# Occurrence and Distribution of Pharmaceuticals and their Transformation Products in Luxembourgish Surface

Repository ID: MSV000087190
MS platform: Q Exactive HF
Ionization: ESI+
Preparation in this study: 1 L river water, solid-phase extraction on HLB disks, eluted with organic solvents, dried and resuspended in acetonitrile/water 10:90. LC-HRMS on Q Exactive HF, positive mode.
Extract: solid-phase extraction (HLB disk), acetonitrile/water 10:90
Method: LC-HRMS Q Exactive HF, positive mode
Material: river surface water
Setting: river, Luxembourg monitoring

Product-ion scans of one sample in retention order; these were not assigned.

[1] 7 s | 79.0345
61.0108	34
62.0187	9
62.9901	4
63.9979	100

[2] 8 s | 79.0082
61.0108	34
62.0187	8
62.9901	4
63.9979	100

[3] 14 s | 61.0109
61.0109	100
61.0287	16
61.0399	73
61.0650	16
61.0844	15

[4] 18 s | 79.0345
61.0109	34
62.0187	8
62.9901	4
63.9979	100

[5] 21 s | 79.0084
61.0109	34
62.0187	8
62.9901	4
63.9979	100

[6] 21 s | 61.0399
61.0109	100
61.0287	19
61.0399	84
61.0650	17
61.0844	16

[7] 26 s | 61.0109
61.0109	100
61.0287	19
61.0399	92
61.0650	20
61.0844	17

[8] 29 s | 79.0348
61.0108	34
62.0187	8
62.9901	4
63.9979	100

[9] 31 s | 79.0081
61.0109	34
62.0187	8
62.9901	4
63.9979	100

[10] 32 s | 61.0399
61.0109	100
61.0287	21
61.0399	88
61.0651	19
61.0781	2
61.0844	18

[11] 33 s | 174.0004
116.9664	14
117.9663	6
130.9821	8
131.9536	7
131.9818	8
132.0811	5
144.9978	3
145.9973	8
157.9971	4
159.0135	15
159.9851	11
160.0140	100

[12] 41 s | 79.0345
61.0109	34
62.0187	8
62.9901	4
63.9979	100

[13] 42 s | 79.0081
61.0109	34
62.0187	9
62.9901	4
63.9979	100

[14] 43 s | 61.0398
58.9954	1
61.0399	100

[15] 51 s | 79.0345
61.0108	34
62.0186	8
62.9901	4
63.9979	100

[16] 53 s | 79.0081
61.0108	35
62.0187	8
62.9901	4
63.9979	100

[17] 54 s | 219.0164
53.0387	2
95.0493	16
105.0449	4
119.0857	2
121.1013	3
130.9820	8
135.1170	2
141.0006	28
144.9977	27
149.1325	2
159.0133	100
159.1171	3
173.0289	4
173.1328	3
176.9697	3
201.1278	2
205.0008	4
219.0166	13

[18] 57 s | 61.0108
61.0109	95
61.0286	23
61.0399	100
61.0650	24
61.0843	15

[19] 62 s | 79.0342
61.0108	34
62.0187	8
62.9901	3
63.9979	100

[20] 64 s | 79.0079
61.0109	34
62.0187	8
62.9901	4
63.9979	100

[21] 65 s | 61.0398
61.0109	100
61.0287	20
61.0399	92
61.0650	22
61.0844	17

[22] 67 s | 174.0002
116.9664	17
117.9663	5
130.9820	9
131.9535	8
131.9818	8
132.0809	5
144.9977	3
145.9970	8
157.9971	5
159.0134	15
159.9849	14
160.0138	100

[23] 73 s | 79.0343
61.0108	34
62.0187	8
62.9901	3
63.9979	100

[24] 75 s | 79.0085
61.0108	34
62.0187	9
62.9901	4
63.9979	100

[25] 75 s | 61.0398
61.0109	100
61.0287	21
61.0399	79
61.0650	19
61.0844	16

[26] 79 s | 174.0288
116.9663	14
117.9662	6
130.9820	8
131.9535	7
131.9817	9
132.0809	6
144.9976	3
145.9971	8
157.9969	5
159.0134	15
159.9849	11
160.0138	100
174.0289	4

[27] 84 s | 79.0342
61.0109	34
62.0187	8
62.9901	4
63.9979	100

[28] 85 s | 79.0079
61.0109	35
62.0187	8
62.9901	4
63.9979	100

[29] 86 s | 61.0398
61.0109	100
61.0287	22
61.0399	87
61.0650	21
61.0844	16

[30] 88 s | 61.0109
61.0109	100
61.0287	20
61.0399	91
61.0650	22
61.0844	18

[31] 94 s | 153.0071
84.9598	100
88.9527	4
88.9904	2
102.9704	17
103.0060	3
107.0010	4
116.9861	4
120.9811	4
121.0166	19
134.9966	4
139.0272	4

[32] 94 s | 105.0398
58.9981	6
68.9823	64
70.9980	5
72.9373	7
73.0135	3
77.0085	6
86.9559	3
86.9929	100
89.0085	4
90.9479	2
91.0243	6

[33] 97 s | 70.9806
56.9651	100
70.9806	53

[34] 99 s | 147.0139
56.9651	8
84.9599	100
100.9912	5
102.9705	16
119.0017	14
120.9810	4
137.0120	34

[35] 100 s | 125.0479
60.9579	4
70.9799	12
79.0545	4
83.0493	3
88.9528	100
88.9904	31
92.9498	16
97.0079	5
105.0036	2
106.9634	12
107.0011	53
107.0857	3
111.0235	15
121.0166	3

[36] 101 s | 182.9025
84.9598	5
86.9559	1
86.9640	1
102.9704	1
132.9029	12
137.0119	4
146.9964	2
150.9135	1
151.0276	1
154.9076	19
155.0224	2
164.9697	2
165.0069	17
168.9237	1
169.0003	1
169.8947	3
179.0226	1
182.9026	100

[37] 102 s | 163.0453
84.9598	100
102.9704	12
103.0242	3
121.0347	3
130.9331	2
131.0191	13
149.0297	14

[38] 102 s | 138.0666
61.0110	10
83.1035	9
84.9758	9
87.9562	18
87.9936	22
96.0199	8
102.0095	15
106.0042	41
110.0604	14
120.0197	100
124.0147	15
138.0667	17

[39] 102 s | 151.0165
68.9823	18
73.0136	2
86.9929	16
101.0086	38
105.0035	8
119.0191	100
133.0347	2
137.0297	11

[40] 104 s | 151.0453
68.9823	19
73.0136	2
86.9559	2
86.9929	16
101.0085	41
105.0035	7
119.0191	100
133.0347	2
137.0297	11

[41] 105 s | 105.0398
58.9981	5
68.9823	100
70.9980	9
73.0136	4
77.0085	3
86.9561	4
86.9641	3
86.9929	97
89.0085	3
91.0242	4

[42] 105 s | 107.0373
56.9651	62
60.9579	18
60.9956	6
68.9821	3
70.9799	93
72.9955	8
75.0111	5
79.0060	4
79.0542	3
88.9528	100
88.9905	98
93.0219	5

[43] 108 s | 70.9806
56.9651	100
70.9806	58

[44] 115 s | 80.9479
63.0067	35
64.0145	8
64.9859	3
65.9937	100
79.0544	7
80.9481	7

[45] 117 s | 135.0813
87.0634	20
88.0697	77
89.0759	100
107.0862	3
135.0814	50

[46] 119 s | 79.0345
61.0109	34
62.0187	8
62.9901	4
63.9979	100

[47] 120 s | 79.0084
61.0109	34
62.0187	9
62.9901	4
63.9979	100

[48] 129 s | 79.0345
61.0109	34
62.0187	8
62.9901	3
63.9979	100

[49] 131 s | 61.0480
61.0110	9
61.0401	18
61.0418	16
61.0479	100
61.0843	1

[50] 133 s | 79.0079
61.0108	34
62.0187	8
62.9901	4
63.9979	100

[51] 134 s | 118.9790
56.9426	3
72.9373	3
79.0544	2
86.9931	3
90.9479	7
91.0544	100
104.9636	8
105.0035	5
117.0700	5

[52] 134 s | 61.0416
61.0110	13
61.0401	22
61.0417	16
61.0480	100
61.0843	2

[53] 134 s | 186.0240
106.0654	1
116.9663	1
126.0915	2
126.9873	1
130.9821	6
139.9823	1
144.0016	1
144.9977	40
153.9981	10
159.0135	2
168.0137	1
168.1020	1
172.0087	15
186.0244	100

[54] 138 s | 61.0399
61.0109	42
61.0287	13
61.0400	48
61.0417	16
61.0480	100
61.0844	7

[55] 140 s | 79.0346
61.0109	34
62.0187	8
62.9901	4
63.9979	100

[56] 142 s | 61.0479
61.0109	56
61.0287	15
61.0399	54
61.0417	15
61.0480	100
61.0844	10

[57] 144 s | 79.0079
61.0108	34
62.0187	9
62.9901	4
63.9979	100

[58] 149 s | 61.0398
61.0109	80
61.0287	23
61.0399	90
61.0416	16
61.0480	100
61.0650	18
61.0844	16

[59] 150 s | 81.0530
63.0066	37
64.0145	9
64.9859	3
65.9937	100
79.0543	7
81.0529	73

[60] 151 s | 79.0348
61.0109	34
62.0187	8
62.9901	4
63.9979	100

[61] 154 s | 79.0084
61.0109	34
62.0187	8
62.9901	4
63.9979	100

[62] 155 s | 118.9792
56.9426	3
72.9373	4
79.0544	3
86.0966	2
87.1000	10
90.9479	8
91.0544	100
102.1235	2
104.9636	9
105.0034	2
117.0701	4

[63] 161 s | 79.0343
61.0109	34
62.0187	9
62.9901	4
63.9979	100

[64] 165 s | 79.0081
61.0109	34
62.0187	8
62.9901	4
63.9979	100

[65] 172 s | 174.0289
113.9639	2
116.9664	16
117.9663	6
130.9821	10
131.9536	9
131.9818	8
132.0810	7
144.9979	3
145.9971	8
156.1386	3
157.9970	5
159.0135	16
159.9850	13
160.0137	100
174.0289	3

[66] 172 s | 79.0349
61.0109	34
62.0187	8
62.9901	4
63.9979	100

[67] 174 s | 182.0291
90.9480	5
100.1123	3
105.9352	3
116.9667	4
123.9456	3
125.9611	2
130.9821	7
144.9978	7
149.9614	5
150.0270	11
156.9979	3
159.0135	100
164.0428	5
164.0711	2
164.1074	2
167.9516	2
173.0292	3
182.0282	2

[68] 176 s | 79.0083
61.0109	35
62.0187	8
62.9901	3
63.9979	100

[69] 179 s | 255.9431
90.0554	93
214.2165	100

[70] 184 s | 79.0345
61.0109	34
62.0187	9
62.9901	4
63.9979	100

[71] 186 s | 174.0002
116.9664	16
117.9663	7
130.9821	9
131.9535	7
131.9817	8
132.0810	8
144.9977	3
145.9971	8
157.9971	6
159.0134	16
159.9849	13
160.0137	100

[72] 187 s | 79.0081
61.0109	34
62.0187	8
62.9901	4
63.9979	100

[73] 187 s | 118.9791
56.9425	4
72.9372	4
79.0543	2
90.9479	8
91.0544	100
104.9636	12
117.0702	5

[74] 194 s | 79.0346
61.0108	35
62.0186	8
62.9901	4
63.9979	100
